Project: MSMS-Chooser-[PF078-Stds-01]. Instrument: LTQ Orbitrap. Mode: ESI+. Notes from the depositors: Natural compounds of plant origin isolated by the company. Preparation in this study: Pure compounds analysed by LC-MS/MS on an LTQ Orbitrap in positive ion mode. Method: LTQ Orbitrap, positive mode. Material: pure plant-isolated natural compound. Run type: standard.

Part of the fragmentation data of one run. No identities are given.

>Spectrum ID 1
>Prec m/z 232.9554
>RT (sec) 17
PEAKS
	190.9626|58.1
	188.9663|7.1
	172.9522|100.0
	170.9552|14.1
	154.9414|34.7
	152.9449|5.8
	79.0214|4.7
	76.9284|64.5
	74.9314|17.6
END

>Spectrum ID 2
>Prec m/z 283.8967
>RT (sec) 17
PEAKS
	283.8965|30.7
	223.8934|100.0
	221.8957|5.8
	205.8832|3.4
	188.9249|2.2
	170.9547|3.7
	162.1124|10.1
	80.0095|5.2
	78.0138|85.5
	70.0658|4.1
	62.9905|9.7
	61.0113|3.3
END

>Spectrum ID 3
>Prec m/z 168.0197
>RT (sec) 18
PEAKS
	152.9666|23.6
	150.9509|43.6
	144.9876|23.5
	138.0180|34.2
	134.9560|43.3
	129.0127|10.8
	123.9913|13.4
	114.9860|18.6
	108.0164|73.6
	99.0113|12.7
	79.0216|39.5
	78.0138|100.0
	62.9905|63.1
	61.0113|23.4
END

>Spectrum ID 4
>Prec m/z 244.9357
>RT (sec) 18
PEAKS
	244.9357|7.7
	185.0056|24.2
	184.9769|10.7
	184.9324|100.0
	169.9088|7.0
	166.9952|14.8
	166.9665|4.8
	166.9217|33.0
	157.0109|7.8
	151.8984|7.1
	116.9772|2.9
	88.9529|14.3
END

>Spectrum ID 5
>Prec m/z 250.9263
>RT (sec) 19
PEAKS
	250.9252|14.7
	208.9329|8.8
	190.9230|100.0
	188.9249|56.6
	172.9505|7.4
	172.9132|49.1
	170.9142|18.9
	154.9468|11.5
	150.9632|5.3
	118.8605|4.3
	76.9279|4.6
	53.0121|3.9
END

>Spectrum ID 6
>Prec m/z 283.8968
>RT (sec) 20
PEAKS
	283.8966|31.7
	223.8932|100.0
	221.8959|8.2
	205.8837|4.5
	188.9254|4.9
	163.1155|6.6
	162.1120|25.7
	144.1012|6.6
	80.0097|4.0
	78.0138|92.8
	70.0655|8.1
	62.9905|9.4
END

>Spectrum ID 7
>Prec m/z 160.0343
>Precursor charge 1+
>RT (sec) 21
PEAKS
	82.0207|63.2
	81.0174|100.0
	80.0250|64.1
	80.0209|21.8
	79.0217|77.4
	65.9941|4.1
	63.9984|3.6
END

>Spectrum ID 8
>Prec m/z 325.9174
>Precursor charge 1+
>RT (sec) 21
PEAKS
	247.9295|5.1
	247.9032|9.1
	246.9310|46.3
	187.9282|7.1
	186.9275|100.0
	168.9172|43.1
	101.0032|5.0
	84.9600|5.0
END

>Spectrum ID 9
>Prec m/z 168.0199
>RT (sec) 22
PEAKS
	152.9666|26.9
	150.9510|44.7
	144.9877|21.5
	138.0180|23.2
	134.9560|44.0
	129.0127|9.1
	123.9914|13.3
	114.9860|18.4
	108.0165|45.8
	79.0216|40.5
	78.0138|100.0
	62.9905|67.6
	62.0191|10.0
	61.0113|21.7
END

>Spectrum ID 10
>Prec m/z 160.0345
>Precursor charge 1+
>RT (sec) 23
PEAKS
	82.0207|66.4
	81.0174|100.0
	80.0250|63.5
	80.0209|22.2
	79.0217|73.2
	65.9941|4.6
	63.9983|3.9
END

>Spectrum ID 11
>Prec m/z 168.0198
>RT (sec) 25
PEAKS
	152.9665|26.2
	150.9510|39.9
	144.9877|19.7
	138.0180|22.7
	134.9560|44.3
	129.0126|7.6
	123.9913|15.5
	114.9860|16.2
	108.0164|44.9
	79.0216|35.2
	78.0138|100.0
	62.9905|67.3
	62.0191|10.3
	61.0113|23.1
END

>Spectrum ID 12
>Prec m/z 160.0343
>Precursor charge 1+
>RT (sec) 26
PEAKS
	82.0207|65.0
	81.0174|100.0
	80.0250|66.5
	80.0209|21.9
	79.0216|75.7
	65.9941|4.5
	63.9984|2.9
END

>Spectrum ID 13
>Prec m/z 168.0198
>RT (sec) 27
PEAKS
	152.9665|25.0
	150.9509|41.9
	144.9877|19.7
	138.0180|19.8
	134.9560|48.2
	123.9914|14.9
	114.9860|18.3
	108.0164|38.8
	99.0114|8.5
	79.0216|38.9
	78.0138|100.0
	62.9905|69.8
	62.0192|10.2
	61.0113|23.0
END

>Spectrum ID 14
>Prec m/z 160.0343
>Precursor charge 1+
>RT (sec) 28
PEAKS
	82.0207|62.8
	81.0174|100.0
	80.0251|61.1
	80.0209|21.4
	79.0216|70.1
	65.9941|5.2
	63.9984|3.6
END

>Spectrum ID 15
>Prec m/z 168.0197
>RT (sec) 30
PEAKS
	152.9664|25.2
	150.9508|43.5
	144.9876|21.7
	138.0178|15.9
	134.9559|46.9
	123.9912|15.2
	114.9859|16.6
	108.0163|33.1
	80.0095|7.3
	79.0215|37.8
	78.0137|100.0
	62.9905|69.2
	62.0191|10.0
	61.0112|23.8
END

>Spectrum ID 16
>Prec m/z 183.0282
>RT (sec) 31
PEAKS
	183.0283|100.0
	144.9879|16.6
	137.0230|17.7
	127.0150|14.4
	123.9907|10.8
	122.9933|11.0
	115.9810|20.8
	114.9858|18.1
	113.9882|13.2
	105.0367|15.2
	102.9988|17.7
	98.9842|35.7
	79.0216|47.7
	62.0190|17.4
END

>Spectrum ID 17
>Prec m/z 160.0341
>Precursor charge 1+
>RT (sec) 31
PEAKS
	82.0208|59.8
	81.0175|100.0
	80.0251|63.0
	80.0210|20.7
	79.0217|70.2
	65.9942|4.5
	63.9985|3.1
END

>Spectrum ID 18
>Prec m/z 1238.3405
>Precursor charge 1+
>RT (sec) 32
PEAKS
	611.1612|36.2
	575.7295|2.6
	556.8932|2.6
	495.3832|2.7
	449.1081|11.8
	287.0551|100.0
	118.9212|2.1
	102.9838|2.5
END

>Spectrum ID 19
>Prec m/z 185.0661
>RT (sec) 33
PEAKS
	168.9614|3.5
	154.9928|6.7
	153.9589|9.7
	145.9865|11.5
	124.9913|13.6
	123.9914|4.0
	115.9842|7.2
	114.9861|5.1
	107.0525|100.0
	79.0216|22.2
	78.0138|17.6
	65.0061|75.3
	62.9906|7.6
	62.0191|6.8
END

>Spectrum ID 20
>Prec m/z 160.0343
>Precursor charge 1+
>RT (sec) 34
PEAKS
	82.0207|62.2
	81.0174|100.0
	80.0251|62.3
	80.0209|21.0
	79.0217|72.8
	65.9941|4.3
	63.9983|4.1
END

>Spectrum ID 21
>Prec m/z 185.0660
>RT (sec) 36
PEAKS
	153.9594|2.6
	145.9873|2.1
	124.9915|3.6
	107.0527|100.0
	79.0217|11.4
	78.0139|5.2
	65.0063|29.0
	62.9908|2.0
END

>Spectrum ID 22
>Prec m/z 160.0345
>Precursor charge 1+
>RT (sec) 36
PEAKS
	82.0208|62.1
	81.0175|100.0
	80.0251|64.2
	80.0210|20.7
	79.0218|70.3
	65.9942|3.9
	63.9984|3.7
	63.0072|2.1
END

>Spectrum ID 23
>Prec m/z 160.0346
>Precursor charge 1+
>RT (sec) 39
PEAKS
	82.0208|60.5
	81.0175|100.0
	80.0252|65.8
	80.0210|21.4
	79.0218|74.5
	65.9942|5.3
	63.9984|4.4
END

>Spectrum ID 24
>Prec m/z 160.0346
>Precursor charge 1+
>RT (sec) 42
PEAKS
	82.0208|60.8
	81.0175|100.0
	80.0252|59.6
	80.0210|20.8
	79.0218|71.5
	65.9942|4.4
	63.9984|3.8
END

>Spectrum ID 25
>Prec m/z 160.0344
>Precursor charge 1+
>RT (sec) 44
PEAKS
	82.0207|62.5
	81.0174|100.0
	80.0250|59.9
	80.0209|20.5
	79.0217|71.1
	65.9941|4.7
	63.9983|3.1
END

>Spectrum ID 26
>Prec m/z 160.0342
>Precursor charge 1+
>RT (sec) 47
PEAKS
	118.0019|2.1
	82.0208|67.7
	81.0175|100.0
	80.0251|67.2
	80.0210|21.1
	79.0217|72.1
	65.9941|4.0
	63.9984|4.1
END

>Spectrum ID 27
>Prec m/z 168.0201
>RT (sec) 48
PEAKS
	152.9668|23.2
	150.9512|40.6
	144.9879|22.2
	138.0182|23.1
	134.9561|40.9
	129.0130|7.0
	123.9914|14.2
	114.9861|18.3
	108.0166|40.3
	79.0217|35.7
	78.0139|100.0
	62.9906|61.4
	62.0192|7.6
	61.0114|23.9
END

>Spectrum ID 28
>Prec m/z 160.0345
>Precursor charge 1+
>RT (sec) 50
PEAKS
	118.0018|2.1
	82.0207|62.5
	81.0175|100.0
	80.0251|64.1
	80.0210|21.9
	79.0217|76.6
	72.0813|2.0
	65.9941|5.0
	63.9985|4.0
END

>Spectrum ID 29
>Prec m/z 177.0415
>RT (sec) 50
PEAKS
	147.0402|4.1
	147.0047|8.9
	138.0347|8.9
	137.9994|6.8
	126.0082|6.5
	125.0104|9.6
	117.0029|73.6
	116.0051|100.0
	108.9949|7.7
	107.9977|25.0
	107.0000|32.9
	86.0039|9.8
	79.0217|20.2
	56.9655|5.1
END

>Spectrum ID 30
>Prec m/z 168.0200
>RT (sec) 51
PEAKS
	152.9667|26.1
	150.9511|44.5
	144.9878|21.6
	138.0182|27.1
	134.9560|45.5
	129.0126|8.6
	123.9914|16.3
	114.9862|19.4
	108.0166|51.9
	79.0217|43.9
	78.0139|100.0
	62.9906|66.8
	62.0191|11.4
	61.0114|23.6
END

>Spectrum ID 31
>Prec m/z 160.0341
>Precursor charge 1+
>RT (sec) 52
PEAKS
	118.0015|3.1
	82.0207|65.4
	81.0174|100.0
	80.0250|62.0
	80.0209|23.3
	79.0216|75.0
	72.0813|2.2
	65.9942|4.3
	63.9983|3.7
END

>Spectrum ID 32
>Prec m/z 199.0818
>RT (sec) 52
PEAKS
	121.0679|100.0
	118.9804|4.6
	95.0226|4.5
	88.0710|4.2
	79.0216|4.7
	65.0061|92.2
	57.0706|13.8
END

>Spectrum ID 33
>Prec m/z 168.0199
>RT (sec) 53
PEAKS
	152.9664|25.6
	150.9508|45.0
	144.9875|22.9
	138.0178|26.9
	134.9558|41.2
	134.9195|7.2
	123.9912|15.0
	114.9859|16.0
	108.0164|52.3
	79.0215|38.3
	78.0138|100.0
	62.9905|64.8
	62.0191|9.8
	61.0112|21.0
END

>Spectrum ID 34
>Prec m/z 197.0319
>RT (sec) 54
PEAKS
	180.9662|44.0
	167.0302|43.9
	158.0245|26.2
	146.0339|15.8
	146.0067|12.5
	137.0287|81.2
	128.0230|26.3
	116.0051|100.0
	107.0000|28.9
	102.9526|10.0
	86.0039|8.5
	79.0216|18.8
	57.0706|58.3
	56.9655|18.7
END

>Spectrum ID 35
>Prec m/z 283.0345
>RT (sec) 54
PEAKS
	241.0398|8.7
	223.0310|44.1
	205.0204|11.3
	180.9840|15.8
	179.1400|5.2
	162.9736|7.2
	162.1122|100.0
	144.1014|19.3
	102.9699|4.9
	84.9601|53.8
	83.0222|5.6
	70.0656|23.3
	65.0867|4.8
	57.9994|4.6
END

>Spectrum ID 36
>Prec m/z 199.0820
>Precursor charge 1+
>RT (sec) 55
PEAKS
	121.0680|100.0
	79.0216|4.5
	65.0062|16.9
	57.0706|34.1
END

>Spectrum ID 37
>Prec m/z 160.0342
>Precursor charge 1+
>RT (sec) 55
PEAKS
	118.0017|2.8
	82.0207|66.0
	81.0174|100.0
	80.0250|66.7
	80.0209|19.1
	79.0216|71.3
	72.0813|2.5
	65.9941|5.3
	63.9983|2.7
END

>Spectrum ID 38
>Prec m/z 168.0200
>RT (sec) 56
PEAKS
	152.9664|22.8
	150.9509|41.9
	144.9878|19.2
	138.0181|24.7
	134.9559|37.8
	123.9913|13.6
	114.9860|16.8
	108.0165|45.6
	99.0112|7.5
	79.0216|35.5
	78.0138|100.0
	62.9905|59.1
	62.0191|9.9
	61.0113|22.1
END

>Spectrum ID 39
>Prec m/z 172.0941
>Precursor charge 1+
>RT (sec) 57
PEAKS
	172.0941|100.0
	148.9772|19.2
	94.0325|14.7
	51.9379|5.0
END

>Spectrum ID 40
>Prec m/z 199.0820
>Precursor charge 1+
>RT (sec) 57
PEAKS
	121.0680|100.0
	79.0217|4.0
	74.0971|2.2
	65.0062|15.3
	57.0706|30.5
END

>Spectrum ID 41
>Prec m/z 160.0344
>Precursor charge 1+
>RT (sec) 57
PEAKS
	118.0011|4.0
	82.0206|58.8
	81.0173|100.0
	80.0250|61.9
	80.0208|19.3
	79.0216|69.6
	72.0812|2.0
	65.9940|4.5
	63.9983|3.2
END

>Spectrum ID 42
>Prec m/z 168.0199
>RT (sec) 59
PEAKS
	152.9666|22.6
	150.9510|39.0
	144.9877|17.1
	138.0180|29.2
	134.9560|41.9
	129.0125|8.4
	123.9912|11.3
	114.9860|13.6
	108.0164|48.9
	79.0216|33.8
	78.0138|100.0
	62.9905|55.3
	62.0190|11.1
	61.0113|18.7
END

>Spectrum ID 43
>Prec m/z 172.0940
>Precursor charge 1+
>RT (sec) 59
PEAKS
	172.0944|100.0
	148.9770|8.0
	130.9664|7.9
	130.1320|5.9
	94.0324|13.2
	92.0036|11.3
	75.9077|5.5
END

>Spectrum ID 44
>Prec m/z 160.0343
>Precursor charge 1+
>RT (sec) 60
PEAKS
	118.0016|2.5
	82.0208|69.8
	81.0175|100.0
	80.0251|66.1
	80.0209|22.7
	79.0217|78.0
	72.0813|2.4
	65.9941|4.0
	63.9983|3.6
	63.0072|2.3
END

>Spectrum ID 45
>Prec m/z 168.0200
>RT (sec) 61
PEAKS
	152.9666|20.0
	150.9512|39.5
	144.9879|18.1
	138.0181|24.8
	134.9561|36.8
	129.0127|9.4
	123.9914|9.1
	114.9862|14.8
	108.0166|53.6
	79.0217|37.1
	78.0139|100.0
	62.9906|57.9
	62.0191|10.1
	61.0113|21.3
END

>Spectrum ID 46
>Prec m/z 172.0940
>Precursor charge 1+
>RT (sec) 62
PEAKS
	172.0940|100.0
	152.1608|6.4
	148.9766|23.5
	95.9192|6.4
	94.0322|20.3
	71.9296|6.3
	53.9782|6.5
END

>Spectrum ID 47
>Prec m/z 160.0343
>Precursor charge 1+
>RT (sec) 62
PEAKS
	118.0013|3.2
	82.0206|61.7
	81.0174|100.0
	80.0250|66.4
	80.0209|24.3
	79.0216|73.0
	72.0812|2.3
	66.9974|2.0
	65.9940|4.2
	63.9983|3.1
	61.0113|2.1
END

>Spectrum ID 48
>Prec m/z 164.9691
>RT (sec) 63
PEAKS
	155.1219|5.8
	152.9306|6.3
	150.9505|40.9
	144.9880|39.4
	134.9197|33.9
	123.9914|74.3
	116.9084|6.9
	114.9861|100.0
	105.9808|5.0
	87.0253|6.9
	84.9600|28.8
	79.0216|96.2
	62.0191|84.6
	61.0112|7.3
END

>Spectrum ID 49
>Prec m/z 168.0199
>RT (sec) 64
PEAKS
	152.9664|25.4
	150.9512|43.9
	144.9878|23.5
	138.0181|36.8
	134.9560|44.1
	134.9201|10.3
	129.0131|11.1
	114.9861|18.6
	108.0166|64.9
	79.0217|38.2
	78.0139|100.0
	62.9906|67.0
	62.0191|11.2
	61.0114|23.4
END

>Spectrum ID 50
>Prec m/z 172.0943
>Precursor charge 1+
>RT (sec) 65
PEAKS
	172.0943|100.0
	148.9769|22.4
	130.9663|10.9
	94.0323|23.2
	89.9403|9.5
	83.0256|5.1
	79.0217|12.0
END

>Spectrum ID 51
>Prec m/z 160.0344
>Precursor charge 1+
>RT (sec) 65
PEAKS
	118.0015|5.4
	82.0206|68.9
	81.0174|100.0
	80.0250|70.2
	80.0208|21.1
	79.0216|75.6
	72.0812|3.1
	65.9940|5.5
	63.9982|4.0
END

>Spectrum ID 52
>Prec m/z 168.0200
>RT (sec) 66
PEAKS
	152.9664|22.4
	150.9509|41.2
	144.9878|17.8
	138.0180|35.6
	134.9558|41.8
	134.9192|10.6
	123.9910|16.0
	114.9859|11.7
	108.0163|52.9
	79.0215|42.9
	78.0137|100.0
	62.9905|58.6
	62.0191|10.1
	61.0113|20.9
END

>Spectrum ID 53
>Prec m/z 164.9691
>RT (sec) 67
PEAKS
	152.9308|8.2
	150.9507|38.4
	144.9876|45.7
	134.9194|31.8
	123.9912|89.7
	119.0702|6.3
	114.9859|100.0
	102.9701|6.2
	86.9640|6.0
	86.9561|7.5
	84.9598|34.5
	79.0216|97.5
	62.0191|70.2
	61.0110|8.3
END

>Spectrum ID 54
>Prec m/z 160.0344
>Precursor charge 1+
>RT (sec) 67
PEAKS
	118.0014|6.1
	116.0049|2.1
	108.9959|2.6
	82.0207|68.5
	81.0174|100.0
	80.0250|60.5
	80.0209|21.8
	79.0216|68.2
	72.0814|2.4
	65.9941|4.5
	63.9983|3.3
END

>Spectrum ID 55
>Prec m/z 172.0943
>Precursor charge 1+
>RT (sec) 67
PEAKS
	172.0942|100.0
	148.9768|28.1
	130.9663|12.1
	123.0407|5.5
	107.9500|7.4
	94.0324|25.0
	89.9404|8.3
	79.0214|6.8
END

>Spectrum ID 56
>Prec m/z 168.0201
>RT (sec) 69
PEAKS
	152.9665|20.6
	150.9509|42.7
	144.9878|19.8
	138.0180|22.6
	134.9559|42.7
	134.9194|16.8
	131.0067|12.0
	123.9912|15.1
	114.9858|14.0
	108.0165|60.5
	79.0216|42.1
	78.0138|100.0
	62.9905|60.7
	61.0113|24.9
END

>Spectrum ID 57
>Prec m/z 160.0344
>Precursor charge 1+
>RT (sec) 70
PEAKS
	118.0014|8.2
	116.0054|2.5
	82.0207|60.8
	81.0174|100.0
	80.0250|62.6
	80.0209|18.6
	79.0217|73.7
	72.0813|3.2
	65.9941|3.8
	63.9984|3.6
END

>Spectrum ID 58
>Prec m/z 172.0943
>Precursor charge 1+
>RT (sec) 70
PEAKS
	172.0941|100.0
	159.8627|5.3
	148.9768|24.2
	130.9665|10.2
	107.8661|5.2
	107.8527|6.1
	94.0321|25.6
	89.9403|7.7
	66.9805|4.6
	58.9811|4.6
END

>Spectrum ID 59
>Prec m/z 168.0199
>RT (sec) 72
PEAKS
	152.9665|25.4
	150.9510|46.1
	144.9877|17.0
	138.0178|39.0
	134.9558|36.1
	134.9195|15.8
	123.9913|19.4
	114.9857|17.1
	108.0164|56.3
	79.0216|41.3
	78.0138|100.0
	62.9905|50.7
	62.0190|10.2
	61.0113|21.9
END

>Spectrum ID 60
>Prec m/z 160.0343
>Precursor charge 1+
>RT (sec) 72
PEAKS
	118.0011|8.2
	116.0051|3.0
	82.0207|64.6
	81.0174|100.0
	80.0250|65.6
	80.0208|21.9
	79.0216|81.2
	72.0814|3.4
	65.9941|5.1
	63.9984|3.9
END

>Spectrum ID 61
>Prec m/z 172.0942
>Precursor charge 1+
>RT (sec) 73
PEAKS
	172.0943|100.0
	162.0085|5.1
	148.9771|28.9
	130.9660|7.6
	125.9611|6.7
	107.9505|9.2
	94.0325|17.9
	64.0069|4.4
END

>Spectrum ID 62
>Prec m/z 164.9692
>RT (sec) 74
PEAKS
	152.9299|7.5
	150.9509|36.5
	144.9877|33.8
	134.9194|14.4
	123.9912|63.1
	120.1048|5.5
	115.9820|5.6
	114.9860|100.0
	105.9807|7.9
	99.9935|5.6
	86.9560|6.7
	84.9603|36.1
	79.0216|86.1
	62.0192|71.7
END

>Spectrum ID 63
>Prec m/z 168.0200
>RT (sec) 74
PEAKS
	152.9665|23.1
	150.9509|37.6
	144.9878|19.2
	138.0180|37.7
	134.9560|46.6
	134.9199|16.5
	123.9913|18.6
	114.9859|17.2
	108.0164|76.6
	79.0216|43.6
	78.0138|100.0
	62.9905|56.2
	62.0191|14.3
	61.0113|22.4
END

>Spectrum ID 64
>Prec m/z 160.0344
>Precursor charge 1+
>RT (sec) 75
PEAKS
	118.0011|8.6
	117.0028|3.3
	116.0051|2.8
	108.9960|3.4
	82.0207|62.7
	81.0174|100.0
	80.0250|58.3
	80.0209|20.5
	79.0217|70.8
	72.0812|3.6
	65.9941|5.0
	63.9984|2.5
END

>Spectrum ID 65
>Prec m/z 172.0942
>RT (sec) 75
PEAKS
	172.0941|100.0
	150.0136|6.2
	148.9768|35.2
	130.9665|17.8
	107.9505|9.3
	97.9181|4.9
	94.0323|23.3
	89.9401|7.7
END

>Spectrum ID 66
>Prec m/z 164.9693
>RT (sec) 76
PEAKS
	152.9301|7.5
	150.9510|35.3
	144.9876|36.8
	134.9198|18.6
	123.9912|76.4
	114.9861|100.0
	87.0253|5.9
	86.9559|9.1
	84.9601|50.2
	79.0217|97.1
	62.0191|59.0
END

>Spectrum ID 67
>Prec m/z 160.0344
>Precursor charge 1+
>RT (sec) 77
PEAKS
	118.0018|9.7
	117.0029|2.3
	116.0057|9.5
	113.9640|2.6
	106.9999|2.1
	82.0207|79.7
	81.0174|100.0
	80.0250|77.7
	80.0209|25.6
	79.0217|85.6
	72.0812|3.9
	65.9941|3.9
	63.9984|4.8
END

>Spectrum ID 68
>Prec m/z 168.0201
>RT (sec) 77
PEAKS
	152.9666|18.6
	150.9510|42.6
	144.9875|22.0
	138.0179|39.0
	134.9560|46.6
	134.9196|18.8
	129.0128|16.1
	123.9913|22.1
	108.0165|58.7
	79.0216|43.1
	78.0138|100.0
	62.9905|68.8
	62.0190|12.2
	61.0113|20.3
END

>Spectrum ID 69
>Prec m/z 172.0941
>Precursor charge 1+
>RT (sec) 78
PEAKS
	172.0941|100.0
	150.0140|6.1
	148.9769|41.1
	136.9198|4.7
	130.9664|14.6
	107.9501|11.1
	94.0323|19.8
	92.0105|6.0
	89.9401|11.2
	68.0335|4.1
END

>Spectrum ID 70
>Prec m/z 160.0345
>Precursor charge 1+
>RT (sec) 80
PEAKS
	118.0012|11.0
	116.0051|5.8
	113.9639|3.7
	108.9964|3.8
	107.0001|2.3
	82.0207|66.5
	81.0174|100.0
	80.0250|63.0
	80.0209|23.8
	79.0217|72.6
	72.0812|5.5
	63.9983|3.3
	56.9356|2.6
	55.9351|4.7
END

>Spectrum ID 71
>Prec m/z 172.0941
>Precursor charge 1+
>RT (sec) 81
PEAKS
	172.0941|100.0
	148.9767|46.2
	134.1171|5.2
	130.9663|20.8
	125.9607|8.8
	107.9504|11.0
	107.9302|5.1
	94.0323|22.5
	89.9400|14.0
	54.0179|4.1
END

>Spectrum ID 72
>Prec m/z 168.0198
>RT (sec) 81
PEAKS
	152.9667|21.9
	150.9508|48.5
	145.9854|13.0
	144.9875|18.9
	138.0177|38.6
	134.9558|43.4
	134.9196|17.0
	123.9910|14.4
	114.9858|20.2
	108.0163|62.3
	79.0215|50.8
	78.0137|100.0
	62.9905|69.2
	61.0112|22.5
END

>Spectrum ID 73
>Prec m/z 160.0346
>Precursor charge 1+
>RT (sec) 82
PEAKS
	118.0013|4.3
	116.0051|5.7
	113.9634|3.0
	108.9953|2.7
	107.0001|3.5
	82.0207|62.7
	81.0174|100.0
	80.0250|65.2
	80.0208|20.4
	79.0216|71.9
	72.0814|4.4
	65.9943|3.6
	63.9982|3.4
	55.9349|5.0
END

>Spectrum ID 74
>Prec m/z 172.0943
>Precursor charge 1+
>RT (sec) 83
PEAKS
	172.0939|100.0
	150.0142|6.4
	149.9603|5.0
	148.9768|52.9
	130.9661|22.9
	125.9608|6.2
	107.9503|9.5
	100.9397|5.3
	94.0324|24.3
	92.0102|7.8
	89.9401|13.9
	85.0994|5.4
	84.9602|6.0
	57.0707|4.7
END

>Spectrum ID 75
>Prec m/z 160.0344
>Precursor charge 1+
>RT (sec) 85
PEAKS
	118.0015|17.1
	116.0053|9.4
	113.9638|3.2
	82.0207|67.2
	81.0174|100.0
	80.0250|66.3
	80.0208|23.1
	79.0217|79.2
	72.9375|3.7
	72.0813|6.0
	65.9939|2.9
	63.9983|3.5
	56.9355|3.1
	55.9349|2.8
END

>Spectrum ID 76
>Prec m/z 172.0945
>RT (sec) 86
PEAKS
	172.0942|100.0
	150.0138|6.9
	148.9771|47.8
	138.8545|5.6
	130.9664|21.6
	107.9506|16.6
	94.0324|29.0
	89.9401|17.6
	71.9298|5.8
	68.0891|4.5
	62.8858|5.6
END

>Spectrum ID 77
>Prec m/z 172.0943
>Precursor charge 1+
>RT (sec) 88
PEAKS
	172.0941|100.0
	148.9769|55.9
	132.8215|4.9
	130.9662|16.5
	125.9608|12.8
	122.0199|5.5
	107.9507|7.3
	97.9360|4.7
	94.0323|23.6
	89.9402|13.0
	71.9301|5.5
END

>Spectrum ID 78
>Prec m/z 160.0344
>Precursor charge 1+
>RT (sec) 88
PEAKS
	147.9615|3.3
	131.9741|3.3
	118.0012|5.9
	117.0027|3.7
	116.0051|9.1
	113.9633|5.3
	108.9964|4.6
	82.0207|68.9
	81.0174|100.0
	80.0250|62.4
	80.0209|22.9
	79.0216|77.8
	72.0812|4.7
	55.9352|5.5
END

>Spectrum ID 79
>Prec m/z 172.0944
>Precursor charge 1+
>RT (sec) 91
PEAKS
	172.0942|100.0
	164.0093|5.4
	148.9770|54.7
	130.9662|22.1
	125.9609|13.1
	94.0322|29.5
	89.9402|19.9
	84.9602|5.2
	82.0634|4.4
END

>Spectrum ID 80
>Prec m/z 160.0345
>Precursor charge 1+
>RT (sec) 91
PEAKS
	131.9747|3.9
	128.9504|3.0
	118.0017|10.9
	117.0030|4.8
	116.0054|13.7
	113.9638|6.0
	107.0001|5.7
	82.0208|64.4
	81.0175|100.0
	80.0251|57.4
	80.0209|22.3
	79.0217|65.5
	72.0814|5.9
	55.9351|3.8
END

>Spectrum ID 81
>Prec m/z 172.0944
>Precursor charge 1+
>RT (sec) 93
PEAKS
	172.0939|100.0
	150.0144|6.5
	148.9770|72.5
	130.9665|27.6
	125.9602|8.8
	122.0192|6.3
	107.9506|24.9
	94.0324|31.4
	92.0057|6.6
	89.9403|18.2
	89.0711|7.7
END

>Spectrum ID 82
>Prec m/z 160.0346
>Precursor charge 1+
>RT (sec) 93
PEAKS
	129.9523|4.6
	118.0015|12.6
	117.0026|5.4
	116.0052|17.4
	113.9638|6.9
	101.0405|3.8
	82.0206|69.1
	81.0174|100.0
	80.0250|70.2
	80.0208|21.9
	79.0216|73.7
	72.0813|9.8
	65.9939|4.5
	55.9351|8.2
END

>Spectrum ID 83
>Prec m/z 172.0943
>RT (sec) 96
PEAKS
	172.0941|100.0
	150.0142|11.5
	148.9770|60.5
	130.9663|23.2
	125.9607|9.0
	107.9505|13.1
	94.0323|25.8
	89.9401|16.0
END

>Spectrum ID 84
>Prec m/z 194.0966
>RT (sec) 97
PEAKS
	194.0962|100.0
	149.9633|3.7
	135.0438|59.2
	134.9400|5.7
	133.9324|6.5
	116.9295|9.4
	103.9213|5.9
	88.9526|7.9
	84.9601|4.1
	79.0875|3.4
	62.0190|3.7
	61.0112|5.5
	58.0658|15.4
END

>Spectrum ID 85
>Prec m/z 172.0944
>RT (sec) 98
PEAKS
	172.0941|100.0
	168.0184|5.0
	150.0143|8.9
	148.9768|70.5
	130.9664|25.5
	129.0252|4.7
	128.9507|6.8
	125.9608|14.5
	107.9498|12.0
	94.0319|24.2
	92.0102|6.2
	89.9401|18.8
	79.8844|4.8
	72.9378|5.3
END

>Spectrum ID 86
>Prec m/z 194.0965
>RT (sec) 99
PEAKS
	194.0962|98.9
	135.0438|100.0
	116.9293|19.9
	107.0489|7.8
	103.9217|8.0
	88.9525|13.5
	84.9602|11.7
	79.0216|6.7
	61.0171|5.2
	61.0113|9.7
	59.9477|5.3
	58.0658|24.2
END

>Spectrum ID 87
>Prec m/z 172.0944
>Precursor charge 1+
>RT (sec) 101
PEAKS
	172.0943|100.0
	150.0141|9.0
	148.9769|58.9
	130.9662|22.1
	125.9608|13.1
	122.0193|5.6
	107.9505|12.3
	94.0324|22.4
	89.9402|12.8
	71.0937|3.9
END

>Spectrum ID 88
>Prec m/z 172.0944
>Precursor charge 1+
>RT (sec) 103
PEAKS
	172.0943|100.0
	150.0144|7.8
	148.9769|57.1
	130.9663|24.5
	128.9505|5.0
	125.9608|11.5
	107.9508|14.0
	94.0323|27.6
	89.9401|20.0
	79.0215|5.1
	71.9300|5.0
END

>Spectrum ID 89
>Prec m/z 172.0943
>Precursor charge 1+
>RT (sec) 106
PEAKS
	172.0940|100.0
	150.0141|11.2
	148.9770|65.8
	130.9662|22.5
	125.9615|10.0
	107.9505|17.3
	94.0323|24.8
	89.9401|24.2
	84.0895|5.1
END

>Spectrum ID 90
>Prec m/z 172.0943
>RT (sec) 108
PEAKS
	172.0941|100.0
	150.0140|13.5
	148.9768|55.7
	130.9661|19.8
	128.9505|5.7
	125.9611|9.2
	122.0196|6.8
	107.9504|15.1
	94.0322|21.6
	89.9402|18.4
	84.9605|4.8
	71.9301|6.2
END

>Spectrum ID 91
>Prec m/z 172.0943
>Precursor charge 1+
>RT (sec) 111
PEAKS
	172.0943|100.0
	150.0139|9.9
	148.9769|73.8
	130.9663|18.1
	128.9503|6.4
	125.9610|12.4
	122.0191|5.9
	107.9502|13.7
	94.0322|28.4
	89.9401|15.8
	84.9602|5.4
	71.9298|9.1
END
